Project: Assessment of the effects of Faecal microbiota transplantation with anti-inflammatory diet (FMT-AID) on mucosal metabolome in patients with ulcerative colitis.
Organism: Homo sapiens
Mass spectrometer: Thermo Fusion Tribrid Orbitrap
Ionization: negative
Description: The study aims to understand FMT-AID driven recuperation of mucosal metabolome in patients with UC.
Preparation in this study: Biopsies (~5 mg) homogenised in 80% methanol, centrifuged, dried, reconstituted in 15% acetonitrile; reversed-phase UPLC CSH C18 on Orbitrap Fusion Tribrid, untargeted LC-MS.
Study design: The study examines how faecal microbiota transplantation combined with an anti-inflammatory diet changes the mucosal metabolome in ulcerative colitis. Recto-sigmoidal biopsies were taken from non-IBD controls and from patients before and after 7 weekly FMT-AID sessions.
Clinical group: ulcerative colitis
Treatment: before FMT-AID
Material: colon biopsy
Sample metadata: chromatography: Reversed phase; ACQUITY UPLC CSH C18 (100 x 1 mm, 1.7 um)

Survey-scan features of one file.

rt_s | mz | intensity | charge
577 | 337.1667 | 3.6e4 | -
577 | 327.1360 | 2.7e4 | -
577 | 297.1434 | 2.3e4 | -
577 | 338.2344 | 2.1e4 | -
577 | 130.9411 | 1.7e4 | -
579 | 315.1972 | 1.9e5 | -
579 | 355.2499 | 1.2e5 | 1
579 | 325.2024 | 8.6e4 | -
579 | 280.0832 | 7.5e4 | -
579 | 301.1563 | 6.4e4 | -
579 | 265.1088 | 1.7e4 | -
580 | 400.2716 | 1.0e5 | -
580 | 335.1872 | 8.6e4 | -
580 | 390.2414 | 4.2e4 | -
580 | 307.1923 | 3.8e4 | -
580 | 162.8392 | 2.9e4 | -
580 | 279.1606 | 2.8e4 | -
580 | 508.3423 | 2.4e4 | -
580 | 251.1657 | 2.1e4 | -
582 | 431.2218 | 2.6e5 | -
582 | 399.2035 | 1.9e5 | -
582 | 534.3580 | 1.6e5 | 1
582 | 636.3515 | 1.2e5 | 1
582 | 255.1607 | 1.1e5 | -
582 | 613.3026 | 1.0e5 | -
582 | 345.2290 | 1.0e5 | -
582 | 558.3349 | 9.0e4 | 1
582 | 441.2510 | 8.5e4 | -
582 | 479.1757 | 6.9e4 | -
582 | 267.1608 | 5.0e4 | -
582 | 483.3342 | 3.5e4 | -
582 | 188.0930 | 2.9e4 | -
582 | 654.3104 | 2.7e4 | -
582 | 585.3544 | 2.5e4 | -
582 | 273.2077 | 2.4e4 | -
584 | 263.1659 | 2.8e5 | -
584 | 255.1219 | 1.5e5 | -
584 | 475.2691 | 9.9e4 | -
584 | 224.0931 | 9.4e4 | -
584 | 375.2187 | 9.4e4 | -
